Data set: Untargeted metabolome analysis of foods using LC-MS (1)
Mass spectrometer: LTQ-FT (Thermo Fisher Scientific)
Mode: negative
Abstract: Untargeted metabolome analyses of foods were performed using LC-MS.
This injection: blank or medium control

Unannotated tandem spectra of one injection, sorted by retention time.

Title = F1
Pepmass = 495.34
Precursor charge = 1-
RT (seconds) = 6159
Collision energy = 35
> [477.22:999]
> [431.08:460]
> [479.14:236]
> [451.39:226]
> [478.38:193]
> [433.32:184]
> [457.27:79]
> [365.28:78]
> [480.24:75]
> [242.99:72]
> [493.27:60]
> [435.42:59]
> [449.50:55]
> [415.34:53]
> [255.95:49]
> [389.23:49]
> [153.28:49]
> [459.64:47]
> [437.43:46]
> [239.89:45]
> [226.93:39]
> [181.39:38]
//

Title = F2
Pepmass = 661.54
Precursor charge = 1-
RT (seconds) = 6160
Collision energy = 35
> [643.50:999]
> [617.65:451]
> [615.43:451]
> [609.08:428]
> [607.49:417]
> [339.21:412]
> [515.43:359]
> [299.23:345]
> [625.40:260]
> [645.28:256]
> [327.18:226]
> [265.47:219]
> [563.50:187]
> [626.49:184]
> [601.50:175]
> [581.41:171]
> [623.55:167]
> [619.08:156]
> [604.59:142]
> [629.90:141]
> [381.67:129]
> [413.40:123]
//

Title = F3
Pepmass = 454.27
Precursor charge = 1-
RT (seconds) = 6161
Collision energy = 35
> [408.32:999]
> [407.33:680]
> [435.06:56]
> [436.17:46]
//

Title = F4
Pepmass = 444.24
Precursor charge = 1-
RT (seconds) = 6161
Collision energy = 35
> [387.42:999]
> [389.34:378]
> [425.75:255]
> [388.51:250]
> [399.45:249]
> [354.26:214]
> [398.19:169]
> [408.18:110]
> [400.28:100]
> [407.46:93]
> [438.15:85]
> [274.43:72]
> [289.45:65]
> [178.95:64]
> [336.86:62]
> [297.35:58]
> [390.54:54]
> [429.11:50]
> [355.26:50]
> [326.53:49]
> [424.88:42]
> [383.41:42]
//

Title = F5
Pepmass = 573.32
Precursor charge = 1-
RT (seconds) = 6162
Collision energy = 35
> [519.39:999]
> [554.73:21]
//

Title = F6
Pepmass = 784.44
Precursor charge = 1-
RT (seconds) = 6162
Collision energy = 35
> [454.28:999]
> [748.57:213]
> [716.37:26]
//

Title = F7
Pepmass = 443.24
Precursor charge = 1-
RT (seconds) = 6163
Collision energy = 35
> [353.25:999]
> [387.45:951]
> [407.30:637]
> [425.39:618]
> [335.42:226]
> [399.60:226]
> [229.11:198]
> [388.59:190]
> [398.53:177]
> [389.49:157]
> [385.37:155]
> [293.16:107]
> [257.42:94]
> [415.37:93]
> [371.46:88]
> [424.24:81]
> [369.26:79]
> [295.22:67]
> [249.03:63]
> [230.96:58]
> [241.43:58]
> [143.07:58]
//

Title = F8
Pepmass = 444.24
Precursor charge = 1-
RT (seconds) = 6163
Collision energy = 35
> [387.37:999]
> [407.45:510]
> [425.29:377]
> [426.25:273]
> [389.25:259]
> [399.26:241]
> [398.30:205]
> [339.34:193]
> [259.21:176]
> [388.19:176]
> [400.65:161]
> [415.51:152]
> [390.51:146]
> [338.28:138]
> [284.28:121]
> [353.38:116]
> [359.36:113]
> [381.46:113]
> [383.67:101]
> [399.90:94]
> [354.35:92]
> [427.38:90]
//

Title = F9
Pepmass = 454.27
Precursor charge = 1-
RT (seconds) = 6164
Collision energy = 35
> [408.36:999]
> [407.33:862]
> [435.10:69]
> [436.15:49]
//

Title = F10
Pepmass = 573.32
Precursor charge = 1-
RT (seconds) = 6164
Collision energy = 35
> [519.51:999]
> [555.59:49]
> [529.45:21]
//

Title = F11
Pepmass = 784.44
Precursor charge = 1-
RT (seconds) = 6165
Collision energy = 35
> [454.19:999]
> [748.46:212]
//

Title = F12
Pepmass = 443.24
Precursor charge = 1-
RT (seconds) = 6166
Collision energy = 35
> [387.41:999]
> [407.31:930]
> [353.38:674]
> [425.37:316]
> [337.34:178]
> [424.40:165]
> [396.32:161]
> [355.35:155]
> [389.24:153]
> [178.92:126]
> [237.31:122]
> [338.47:120]
> [243.23:115]
> [295.15:110]
> [399.34:105]
> [381.32:93]
> [398.29:87]
> [183.12:86]
> [329.25:74]
> [335.42:69]
> [130.93:64]
> [383.05:64]
//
